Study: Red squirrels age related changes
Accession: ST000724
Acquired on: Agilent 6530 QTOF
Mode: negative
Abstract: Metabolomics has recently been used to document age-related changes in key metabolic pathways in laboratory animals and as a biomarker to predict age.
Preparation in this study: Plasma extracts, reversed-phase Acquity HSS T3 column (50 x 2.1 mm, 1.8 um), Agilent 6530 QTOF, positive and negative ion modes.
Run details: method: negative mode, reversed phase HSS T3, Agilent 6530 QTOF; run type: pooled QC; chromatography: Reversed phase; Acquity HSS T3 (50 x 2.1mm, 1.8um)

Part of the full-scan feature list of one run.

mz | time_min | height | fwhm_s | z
629.517 | 22.29 | 1.3e3 | 4 | 1
542.545 | 22.30 | 2.5e3 | 4 | -
343.083 | 22.30 | 4.6e3 | 4 | 1
481.314 | 22.30 | 3.8e3 | 6 | 1
661.433 | 22.31 | 5.8e3 | 3 | 1
255.231 | 22.31 | 1.5e3 | 7 | -
699.376 | 22.31 | 1.3e3 | 2 | -
645.490 | 22.32 | 5.8e3 | 4 | 1
271.228 | 22.32 | 5.7e3 | 3 | 1
701.343 | 22.32 | 3.3e3 | 2 | 1
645.493 | 22.33 | 6.9e3 | 5 | 1
631.477 | 22.33 | 6.7e3 | 3 | 1
295.228 | 22.33 | 4.2e3 | 6 | -
973.626 | 22.34 | 8.2e3 | 3 | 1
327.254 | 22.34 | 7.1e3 | 3 | 1
413.272 | 22.34 | 3.7e3 | 3 | 1
520.267 | 22.34 | 2.6e3 | 5 | -
428.132 | 22.34 | 2.5e3 | 4 | -
820.555 | 22.34 | 2.1e3 | 3 | 1
275.201 | 22.35 | 6.7e3 | 3 | 1
806.501 | 22.35 | 2.8e3 | 7 | 1
546.285 | 22.35 | 2.7e3 | 3 | -
844.553 | 22.35 | 2.3e3 | 3 | 1
512.339 | 22.35 | 1.6e3 | 4 | -
506.329 | 22.35 | 1.3e3 | 4 | -
997.627 | 22.35 | 5.4e3 | 3 | 1
599.309 | 22.35 | 1.7e3 | 3 | -
134.865 | 22.35 | 1.7e3 | 12 | -
738.281 | 22.35 | 1.4e3 | 3 | -
676.299 | 22.36 | 6.0e3 | 3 | 1
423.311 | 22.36 | 3.9e3 | 3 | -
598.291 | 22.36 | 3.1e3 | 5 | -
319.191 | 22.36 | 2.7e3 | 3 | -
380.132 | 22.36 | 2.4e3 | 3 | -
368.263 | 22.36 | 2.0e3 | 3 | -
313.272 | 22.36 | 2.0e3 | 6 | -
856.519 | 22.36 | 1.8e3 | 4 | -
597.491 | 22.36 | 1.6e3 | 3 | -
460.284 | 22.37 | 5.6e3 | 3 | -
325.274 | 22.37 | 3.5e3 | 4 | 1
662.277 | 22.37 | 3.2e3 | 4 | 1
365.267 | 22.37 | 2.9e3 | 5 | 1
726.324 | 22.37 | 2.8e3 | 3 | -
648.307 | 22.37 | 2.7e3 | 4 | 1
850.529 | 22.37 | 2.1e3 | 2 | -
800.512 | 22.37 | 2.0e3 | 5 | -
857.521 | 22.37 | 1.8e3 | 5 | -
146.925 | 22.37 | 1.5e3 | 14 | -
720.303 | 22.37 | 1.4e3 | 3 | -
424.158 | 22.37 | 1.3e3 | 3 | -
583.474 | 22.37 | 1.3e3 | 4 | 1
578.347 | 22.38 | 4.9e3 | 3 | -
409.306 | 22.38 | 4.0e3 | 3 | 1
433.293 | 22.38 | 1.8e3 | 3 | -
588.329 | 22.38 | 1.6e3 | 5 | -
744.298 | 22.38 | 1.5e3 | 4 | -
449.318 | 22.38 | 1.5e3 | 4 | -
461.304 | 22.38 | 1.4e3 | 5 | -
367.244 | 22.39 | 6.5e3 | 3 | -
381.261 | 22.39 | 5.6e3 | 4 | 1
682.336 | 22.39 | 5.3e3 | 3 | 1
441.281 | 22.39 | 3.1e3 | 2 | -
134.893 | 22.39 | 2.9e3 | 3 | -
369.246 | 22.39 | 2.8e3 | 4 | -
174.955 | 22.39 | 2.8e3 | 4 | -
163.897 | 22.39 | 2.6e3 | 4 | -
407.282 | 22.39 | 2.4e3 | 3 | -
389.270 | 22.39 | 2.3e3 | 6 | 1
119.908 | 22.39 | 2.0e3 | 4 | -
700.295 | 22.39 | 1.8e3 | 3 | -
375.256 | 22.39 | 1.7e3 | 6 | -
98.940 | 22.39 | 1.7e3 | 5 | -
145.926 | 22.39 | 1.7e3 | 5 | -
750.318 | 22.39 | 1.5e3 | 2 | -
447.311 | 22.39 | 1.5e3 | 7 | 1
672.308 | 22.39 | 1.5e3 | 2 | -
433.298 | 22.39 | 1.4e3 | 4 | -
550.353 | 22.40 | 9.5e3 | 3 | -
451.309 | 22.40 | 5.4e3 | 3 | -
373.168 | 22.40 | 3.3e3 | 6 | -
239.201 | 22.40 | 3.1e3 | 7 | -
544.317 | 22.40 | 2.5e3 | 5 | -
594.283 | 22.40 | 2.4e3 | 3 | 1
341.270 | 22.40 | 2.0e3 | 3 | -
241.216 | 22.40 | 1.4e3 | 5 | -
473.364 | 22.40 | 6.3e3 | 3 | 1
173.927 | 22.40 | 3.9e3 | 9 | -
129.936 | 22.40 | 2.8e3 | 9 | -
714.278 | 22.40 | 1.6e3 | 6 | -
652.294 | 22.41 | 9.2e3 | 6 | 1
638.278 | 22.41 | 6.1e3 | 7 | 1
826.528 | 22.41 | 4.7e3 | 5 | 1
465.316 | 22.41 | 2.0e3 | 7 | -
462.303 | 22.41 | 1.3e3 | 3 | -
400.216 | 22.44 | 8.8e3 | 3 | -
399.276 | 22.44 | 5.2e3 | 4 | -
467.329 | 22.44 | 2.0e3 | 5 | -
421.206 | 22.45 | 2.1e3 | 4 | 1
281.249 | 22.45 | 1.7e3 | 4 | -
906.591 | 22.45 | 1.5e3 | 3 | 1
385.239 | 22.45 | 5.2e3 | 3 | -
409.297 | 22.45 | 5.1e3 | 3 | 1
957.597 | 22.45 | 5.0e3 | 3 | 1
578.219 | 22.45 | 3.5e3 | 3 | 1
389.257 | 22.45 | 2.9e3 | 4 | -
946.671 | 22.45 | 1.5e3 | 3 | 1
491.356 | 22.45 | 1.4e3 | 8 | -
987.643 | 22.46 | 3.7e3 | 3 | 1
696.306 | 22.46 | 2.2e3 | 7 | -
492.314 | 22.46 | 1.8e3 | 3 | -
536.253 | 22.46 | 1.7e3 | 3 | -
441.319 | 22.46 | 1.4e3 | 4 | -
297.243 | 22.47 | 6.1e3 | 4 | 1
702.322 | 22.47 | 5.7e3 | 4 | 1
339.216 | 22.47 | 5.4e3 | 3 | 1
624.309 | 22.47 | 5.0e3 | 4 | 1
832.517 | 22.47 | 4.0e3 | 7 | 1
792.575 | 22.47 | 2.9e3 | 3 | 1
580.357 | 22.47 | 2.2e3 | 5 | -
467.323 | 22.47 | 2.2e3 | 6 | -
163.897 | 22.47 | 2.0e3 | 3 | -
770.311 | 22.47 | 1.7e3 | 4 | -
119.908 | 22.47 | 1.6e3 | 8 | -
412.162 | 22.47 | 1.5e3 | 2 | -
603.497 | 22.47 | 1.4e3 | 3 | -
593.276 | 22.48 | 5.3e3 | 6 | -
504.309 | 22.48 | 3.1e3 | 3 | -
313.170 | 22.48 | 2.9e3 | 6 | -
692.296 | 22.48 | 2.1e3 | 3 | 1
548.331 | 22.48 | 1.6e3 | 3 | 1
303.232 | 22.48 | 1.6e3 | 5 | -
400.157 | 22.49 | 4.5e3 | 4 | 1
134.891 | 22.49 | 3.5e3 | 7 | -
174.955 | 22.49 | 2.2e3 | 8 | -
816.537 | 22.49 | 2.1e3 | 2 | -
514.308 | 22.49 | 2.1e3 | 3 | -
136.891 | 22.49 | 1.7e3 | 8 | -
327.127 | 22.50 | 9.3e3 | 3 | -
582.358 | 22.50 | 6.6e3 | 3 | 1
273.208 | 22.50 | 6.5e3 | 3 | -
356.131 | 22.50 | 5.9e3 | 4 | -
538.334 | 22.50 | 5.4e3 | 3 | 1
346.101 | 22.50 | 5.3e3 | 2 | -
748.550 | 22.50 | 4.7e3 | 3 | 1
606.336 | 22.50 | 3.2e3 | 3 | -
285.161 | 22.50 | 3.1e3 | 2 | -
357.148 | 22.50 | 2.7e3 | 2 | -
608.332 | 22.50 | 2.3e3 | 3 | -
344.280 | 22.50 | 1.9e3 | 3 | -
353.201 | 22.50 | 1.8e3 | 11 | -
348.101 | 22.50 | 1.7e3 | 3 | -
455.407 | 22.50 | 1.7e3 | 2 | -
334.252 | 22.50 | 1.5e3 | 3 | -
311.321 | 22.50 | 1.3e3 | 5 | -
736.550 | 22.50 | 6.9e3 | 3 | 1
573.492 | 22.50 | 6.2e3 | 4 | 1
559.476 | 22.50 | 5.4e3 | 4 | 1
375.133 | 22.50 | 5.1e3 | 4 | 1
414.136 | 22.50 | 2.4e3 | 4 | 1
804.538 | 22.50 | 2.2e3 | 3 | 1
607.348 | 22.50 | 1.7e3 | 4 | -
342.151 | 22.50 | 1.5e3 | 3 | -
117.929 | 22.50 | 1.5e3 | 14 | -
311.326 | 22.50 | 1.3e3 | 5 | -
581.479 | 22.51 | 8.0e3 | 3 | 1
528.310 | 22.51 | 4.4e3 | 2 | 1
379.273 | 22.51 | 4.2e3 | 22 | 1
337.156 | 22.51 | 3.0e3 | 4 | -
653.404 | 22.51 | 2.5e3 | 3 | -
945.634 | 22.51 | 2.1e3 | 3 | -
640.294 | 22.52 | 6.0e3 | 4 | 1
612.305 | 22.52 | 5.6e3 | 4 | -
494.326 | 22.52 | 5.6e3 | 3 | 1
690.323 | 22.52 | 5.4e3 | 3 | 1
626.280 | 22.52 | 5.3e3 | 3 | -
850.618 | 22.52 | 4.4e3 | 3 | 1
820.517 | 22.52 | 4.0e3 | 3 | 1
439.340 | 22.52 | 3.0e3 | 4 | 1
614.310 | 22.52 | 2.2e3 | 4 | -
613.316 | 22.52 | 1.8e3 | 2 | -
758.311 | 22.52 | 1.8e3 | 3 | -
415.285 | 22.53 | 6.7e3 | 4 | 1
975.643 | 22.53 | 4.3e3 | 2 | 1
363.253 | 22.53 | 4.1e3 | 3 | -
413.259 | 22.53 | 2.3e3 | 4 | -
680.300 | 22.53 | 1.8e3 | 3 | -
435.309 | 22.53 | 1.6e3 | 14 | -
534.283 | 22.53 | 1.5e3 | 4 | -
468.219 | 22.53 | 1.3e3 | 4 | -
655.422 | 22.53 | 1.3e3 | 3 | -
449.326 | 22.54 | 4.0e3 | 9 | 1
217.952 | 22.54 | 2.3e3 | 14 | -
489.313 | 22.54 | 2.0e3 | 8 | -
499.284 | 22.54 | 1.9e3 | 3 | -
900.631 | 22.54 | 1.5e3 | 3 | -
409.295 | 22.55 | 2.5e3 | 3 | 1
406.146 | 22.55 | 5.2e3 | 4 | -
516.323 | 22.55 | 4.9e3 | 3 | 1
425.148 | 22.55 | 4.7e3 | 7 | -
650.325 | 22.55 | 3.5e3 | 3 | -
645.554 | 22.55 | 3.4e3 | 4 | -
464.152 | 22.55 | 3.4e3 | 6 | -
858.532 | 22.55 | 2.8e3 | 6 | 1
459.309 | 22.55 | 2.3e3 | 4 | -
728.338 | 22.55 | 2.2e3 | 2 | -
415.120 | 22.55 | 2.1e3 | 6 | -
427.148 | 22.55 | 2.1e3 | 4 | -
581.370 | 22.55 | 2.1e3 | 8 | -
652.320 | 22.55 | 2.0e3 | 2 | -
325.273 | 22.55 | 1.8e3 | 4 | -
786.565 | 22.56 | 7.6e3 | 3 | 1
438.301 | 22.56 | 7.4e3 | 3 | -
450.171 | 22.56 | 6.5e3 | 6 | -
758.570 | 22.56 | 5.7e3 | 3 | 1
664.296 | 22.56 | 3.3e3 | 3 | 1
393.166 | 22.56 | 1.3e3 | 4 | -
572.309 | 22.56 | 1.3e3 | 3 | -
413.193 | 22.57 | 9.0e3 | 3 | 1
647.349 | 22.57 | 3.3e3 | 4 | 1
369.241 | 22.57 | 3.3e3 | 7 | -
798.563 | 22.57 | 3.2e3 | 3 | 1
713.401 | 22.57 | 2.9e3 | 2 | -
392.166 | 22.57 | 2.3e3 | 5 | -
707.402 | 22.57 | 2.3e3 | 5 | 1
692.413 | 22.57 | 2.0e3 | 4 | -
375.150 | 22.57 | 2.0e3 | 2 | -
405.089 | 22.57 | 1.9e3 | 4 | -
422.146 | 22.57 | 1.7e3 | 4 | -
812.576 | 22.57 | 1.7e3 | 4 | 1
481.182 | 22.57 | 1.7e3 | 5 | -
960.573 | 22.57 | 1.5e3 | 2 | -
417.120 | 22.57 | 1.5e3 | 4 | -
693.413 | 22.57 | 1.5e3 | 4 | -
403.090 | 22.57 | 1.5e3 | 3 | -
892.579 | 22.58 | 9.1e3 | 4 | 1
555.438 | 22.58 | 7.4e3 | 3 | 1
877.628 | 22.58 | 6.1e3 | 2 | 1
407.170 | 22.58 | 3.6e3 | 2 | -
403.158 | 22.58 | 3.1e3 | 4 | -
265.217 | 22.58 | 3.0e3 | 3 | -
871.612 | 22.58 | 3.0e3 | 2 | 1
945.614 | 22.58 | 2.8e3 | 2 | 1
635.383 | 22.58 | 1.9e3 | 5 | -
957.577 | 22.58 | 1.7e3 | 3 | -
772.543 | 22.58 | 1.5e3 | 2 | -
412.112 | 22.58 | 1.4e3 | 2 | -
434.110 | 22.58 | 1.4e3 | 2 | -
405.154 | 22.58 | 1.4e3 | 2 | -
611.371 | 22.58 | 1.3e3 | 2 | -
275.169 | 22.58 | 1.3e3 | 8 | -
337.163 | 22.59 | 5.4e3 | 5 | -
914.612 | 22.59 | 4.4e3 | 3 | 1
696.367 | 22.59 | 3.7e3 | 4 | 1
457.282 | 22.59 | 2.6e3 | 4 | 1
451.175 | 22.59 | 2.4e3 | 5 | 1
550.349 | 22.59 | 1.7e3 | 5 | -
928.577 | 22.59 | 1.5e3 | 3 | -
425.323 | 22.59 | 1.5e3 | 8 | 1
887.585 | 22.59 | 1.4e3 | 3 | -
659.366 | 22.60 | 5.3e3 | 3 | -
936.558 | 22.60 | 2.5e3 | 2 | -
654.311 | 22.61 | 8.5e3 | 3 | 1
297.243 | 22.61 | 4.1e3 | 4 | 1
865.587 | 22.61 | 2.6e3 | 2 | -
641.298 | 22.61 | 2.6e3 | 4 | -
985.662 | 22.61 | 2.3e3 | 3 | 1
698.333 | 22.61 | 1.7e3 | 5 | -
580.364 | 22.61 | 7.7e3 | 7 | 1
626.323 | 22.61 | 5.0e3 | 7 | 1
704.340 | 22.61 | 4.5e3 | 6 | 1
834.533 | 22.61 | 4.2e3 | 6 | 1
548.297 | 22.61 | 3.5e3 | 3 | 1
867.585 | 22.61 | 1.6e3 | 2 | -
614.365 | 22.61 | 1.6e3 | 3 | 1
593.274 | 22.62 | 5.2e3 | 6 | -
776.580 | 22.62 | 4.8e3 | 5 | 1
974.698 | 22.62 | 1.7e3 | 4 | -
844.567 | 22.62 | 1.5e3 | 3 | -
745.579 | 22.62 | 1.4e3 | 2 | -
706.389 | 22.63 | 2.5e3 | 2 | -
601.426 | 22.63 | 2.3e3 | 4 | -
634.383 | 22.63 | 2.3e3 | 3 | -
473.321 | 22.63 | 1.7e3 | 8 | -
694.310 | 22.63 | 1.4e3 | 4 | -
491.364 | 22.63 | 1.3e3 | 6 | -
321.203 | 22.64 | 7.2e3 | 3 | 1
450.301 | 22.64 | 4.5e3 | 6 | -
599.506 | 22.64 | 3.5e3 | 4 | 1
426.171 | 22.64 | 3.4e3 | 3 | -
397.214 | 22.64 | 2.4e3 | 2 | -
382.148 | 22.64 | 2.0e3 | 4 | -
440.150 | 22.64 | 1.8e3 | 4 | -
648.368 | 22.64 | 1.5e3 | 3 | 1
464.314 | 22.65 | 9.0e3 | 3 | 1
381.261 | 22.65 | 7.8e3 | 4 | 1
620.357 | 22.65 | 5.2e3 | 3 | -
808.584 | 22.65 | 4.2e3 | 3 | 1
331.227 | 22.65 | 4.2e3 | 3 | -
401.148 | 22.65 | 3.9e3 | 4 | 1
359.177 | 22.65 | 3.5e3 | 4 | -
585.491 | 22.65 | 3.0e3 | 4 | 1
353.144 | 22.65 | 2.6e3 | 3 | 1
337.157 | 22.65 | 2.5e3 | 5 | -
437.192 | 22.65 | 2.1e3 | 3 | -
594.278 | 22.65 | 1.7e3 | 7 | -
688.352 | 22.65 | 1.5e3 | 2 | -
414.174 | 22.65 | 1.4e3 | 3 | -
988.677 | 22.65 | 1.4e3 | 4 | 1
367.246 | 22.66 | 8.3e3 | 4 | 1
365.246 | 22.66 | 2.7e3 | 3 | -
461.327 | 22.66 | 2.3e3 | 3 | -
309.205 | 22.66 | 2.3e3 | 4 | -
174.955 | 22.66 | 2.0e3 | 4 | -
430.146 | 22.66 | 1.9e3 | 5 | -
475.172 | 22.66 | 1.7e3 | 5 | -
670.393 | 22.66 | 1.6e3 | 3 | -
420.120 | 22.66 | 1.4e3 | 3 | -
730.393 | 22.66 | 5.0e3 | 3 | 1
474.175 | 22.66 | 4.4e3 | 4 | -
892.568 | 22.66 | 3.2e3 | 3 | -
488.153 | 22.66 | 2.2e3 | 3 | 1
373.311 | 22.66 | 2.1e3 | 3 | -
449.148 | 22.66 | 2.1e3 | 4 | -
618.377 | 22.66 | 1.9e3 | 3 | -
686.369 | 22.66 | 1.7e3 | 4 | -
744.375 | 22.66 | 1.3e3 | 2 | 1
401.291 | 22.67 | 4.1e3 | 3 | -
706.377 | 22.67 | 2.8e3 | 3 | -
913.588 | 22.67 | 2.2e3 | 3 | -
915.589 | 22.67 | 1.3e3 | 3 | -
939.594 | 22.67 | 1.3e3 | 4 | -
961.590 | 22.68 | 8.9e3 | 2 | -
964.595 | 22.68 | 3.2e3 | 4 | 1
657.512 | 22.68 | 3.1e3 | 4 | 1
452.321 | 22.68 | 2.7e3 | 6 | -
506.329 | 22.68 | 2.5e3 | 3 | -
707.371 | 22.68 | 2.4e3 | 3 | -
775.449 | 22.68 | 2.0e3 | 2 | -
355.285 | 22.69 | 2.6e3 | 3 | -
570.580 | 22.69 | 1.8e3 | 3 | -
283.264 | 22.70 | 1.9e3 | 2 | -
607.456 | 22.70 | 1.3e3 | 6 | -
508.341 | 22.71 | 8.7e3 | 5 | 1
764.572 | 22.71 | 3.2e3 | 4 | -
587.505 | 22.71 | 2.9e3 | 3 | 1
287.223 | 22.71 | 2.2e3 | 3 | -
488.317 | 22.71 | 1.4e3 | 3 | -
291.234 | 22.71 | 2.1e3 | 3 | -
495.334 | 22.71 | 1.5e3 | 3 | -
255.231 | 22.71 | 1.3e3 | 4 | -
659.505 | 22.72 | 4.8e3 | 4 | 1
548.299 | 22.72 | 3.9e3 | 4 | 1
428.160 | 22.72 | 1.5e3 | 2 | -
562.333 | 22.72 | 1.3e3 | 3 | -
967.633 | 22.73 | 6.0e3 | 2 | -
299.260 | 22.73 | 5.3e3 | 4 | -
659.509 | 22.73 | 4.5e3 | 2 | 1
654.457 | 22.73 | 4.2e3 | 2 | -
476.186 | 22.73 | 3.6e3 | 3 | -
477.188 | 22.73 | 2.2e3 | 5 | -
550.352 | 22.73 | 1.5e3 | 2 | -
943.635 | 22.74 | 8.0e3 | 2 | 1
690.400 | 22.74 | 6.7e3 | 2 | 1
403.159 | 22.74 | 5.2e3 | 3 | 1
685.404 | 22.74 | 4.6e3 | 2 | -
637.509 | 22.74 | 3.7e3 | 4 | 1
626.324 | 22.74 | 3.7e3 | 3 | -
894.588 | 22.74 | 3.3e3 | 2 | -
724.402 | 22.74 | 2.4e3 | 3 | 1
870.585 | 22.75 | 8.7e3 | 4 | 1
361.196 | 22.75 | 6.6e3 | 3 | -
673.442 | 22.75 | 5.1e3 | 3 | -
422.134 | 22.75 | 4.2e3 | 3 | 1
455.327 | 22.75 | 4.0e3 | 3 | -
439.206 | 22.75 | 2.9e3 | 4 | -
483.301 | 22.75 | 2.9e3 | 4 | -
907.675 | 22.75 | 2.6e3 | 3 | -
938.584 | 22.75 | 2.3e3 | 5 | 1
491.341 | 22.75 | 2.1e3 | 3 | -
426.304 | 22.75 | 1.7e3 | 4 | -
419.316 | 22.76 | 8.7e3 | 3 | 1
700.401 | 22.76 | 6.7e3 | 5 | 1
466.168 | 22.76 | 6.1e3 | 7 | 1
453.337 | 22.76 | 5.0e3 | 2 | 1
459.294 | 22.76 | 3.7e3 | 4 | 1
117.928 | 22.76 | 3.5e3 | 3 | -
740.522 | 22.76 | 2.7e3 | 8 | -
102.937 | 22.76 | 2.0e3 | 3 | -
321.183 | 22.76 | 2.0e3 | 3 | -
682.392 | 22.76 | 1.8e3 | 4 | 1
853.609 | 22.76 | 1.8e3 | 3 | -
901.651 | 22.76 | 1.7e3 | 4 | -
935.635 | 22.76 | 1.5e3 | 5 | -
114.934 | 22.76 | 1.5e3 | 4 | -
980.669 | 22.76 | 1.3e3 | 4 | 1
449.324 | 22.76 | 1.3e3 | 5 | -
442.073 | 22.76 | 9.0e3 | 2 | 1
661.399 | 22.76 | 8.0e3 | 6 | 1
134.894 | 22.76 | 7.4e3 | 4 | -
436.124 | 22.76 | 7.1e3 | 3 | 1
